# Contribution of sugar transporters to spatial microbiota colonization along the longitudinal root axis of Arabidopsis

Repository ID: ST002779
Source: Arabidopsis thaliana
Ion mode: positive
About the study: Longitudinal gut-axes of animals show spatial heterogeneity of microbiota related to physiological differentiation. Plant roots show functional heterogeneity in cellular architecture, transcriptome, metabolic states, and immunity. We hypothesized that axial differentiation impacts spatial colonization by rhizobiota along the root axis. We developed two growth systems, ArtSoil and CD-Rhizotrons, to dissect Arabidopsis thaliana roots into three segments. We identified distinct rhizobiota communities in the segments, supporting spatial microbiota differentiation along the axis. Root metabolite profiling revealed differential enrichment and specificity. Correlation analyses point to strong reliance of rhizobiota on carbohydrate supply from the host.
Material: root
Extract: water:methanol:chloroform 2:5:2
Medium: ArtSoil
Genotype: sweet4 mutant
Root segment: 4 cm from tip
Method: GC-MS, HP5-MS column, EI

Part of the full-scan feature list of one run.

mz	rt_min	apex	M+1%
160.0	5.12	2.1e3	-
84.0	5.13	7.2e3	-
111.0	5.13	1.6e4	-
156.0	5.13	1.2e4	-
85.1	5.13	8.9e3	-
101.0	5.13	8.7e3	-
139.0	5.13	7.9e3	-
114.0	5.13	7.2e3	-
113.0	5.13	7.1e3	-
102.0	5.13	6.7e3	-
129.0	5.13	4.6e3	-
116.0	5.13	3.7e3	-
112.0	5.13	3.4e3	-
125.0	5.13	2.9e3	-
166.0	5.14	1.5e4	13
162.0	5.14	1.5e4	-
138.0	5.14	1.4e4	-
94.6	5.14	1.4e4	-
137.0	5.14	1.4e4	-
208.0	5.14	1.1e4	20
81.0	5.14	9.3e3	-
115.0	5.14	8.5e3	-
121.0	5.14	5.1e3	-
96.9	5.14	4.9e3	-
96.0	5.14	4.2e3	-
123.0	5.14	2.8e3	-
67.9	5.14	2.0e3	-
82.0	5.14	1.7e3	-
237.0	5.14	1.7e3	-
98.0	5.15	4.6e3	-
159.0	5.18	2.3e3	-
142.0	5.19	1.9e3	-
221.0	5.20	2.4e3	-
173.0	5.24	3.8e3	21
133.0	5.25	1.6e4	-
178.0	5.25	1.9e3	-
105.0	5.26	5.8e3	-
189.0	5.30	8.4e3	22
159.1	5.31	1.0e4	-
129.0	5.31	1.9e3	-
220.0	5.32	4.2e3	-
97.0	5.32	4.2e3	-
145.0	5.32	2.2e3	-
160.0	5.32	1.7e3	-
90.0	5.32	9.7e3	-
116.0	5.32	4.2e3	-
112.0	5.32	3.7e3	-
92.0	5.32	3.7e3	-
198.0	5.32	3.0e3	-
228.0	5.32	2.0e3	-
152.0	5.33	3.3e3	15
124.0	5.35	4.4e3	-
157.0	5.35	1.6e4	12
119.1	5.35	1.5e4	-
104.0	5.35	1.3e4	-
177.1	5.35	1.2e4	12
123.0	5.35	1.1e4	-
125.0	5.35	1.1e4	-
216.0	5.35	1.0e4	16
156.0	5.35	9.9e3	-
137.0	5.35	7.9e3	16
61.0	5.35	7.6e3	-
105.0	5.35	7.5e3	-
87.0	5.35	7.3e3	-
96.0	5.35	6.8e3	-
231.0	5.35	4.2e3	17
111.0	5.35	3.7e3	-
181.0	5.35	3.1e3	-
83.0	5.35	2.5e3	-
102.0	5.36	3.7e3	-
150.0	5.37	2.7e3	-
228.0	5.37	1.8e3	-
115.0	5.37	3.9e3	-
251.0	5.39	3.4e3	24
265.0	5.39	1.4e4	22
133.0	5.39	1.4e4	-
207.0	5.39	1.4e4	20
249.0	5.39	7.1e3	-
193.0	5.39	4.2e3	24
249.9	5.39	2.3e3	-
125.0	5.39	2.1e3	-
95.0	5.39	2.1e3	-
205.0	5.40	1.4e4	22
175.0	5.40	8.9e3	21
159.1	5.40	8.0e3	-
262.1	5.40	7.6e3	-
189.0	5.40	6.0e3	-
177.0	5.40	3.0e3	-
174.0	5.40	2.2e3	-
140.0	5.40	2.6e3	-
216.0	5.44	6.2e3	-
93.0	5.44	4.8e3	-
99.0	5.45	4.0e3	-
89.0	5.46	6.5e3	-
101.0	5.47	5.9e3	-
144.0	5.47	5.3e3	-
84.1	5.50	7.6e3	-
142.1	5.50	6.0e3	-
99.1	5.50	5.3e3	-
98.0	5.50	4.5e3	-
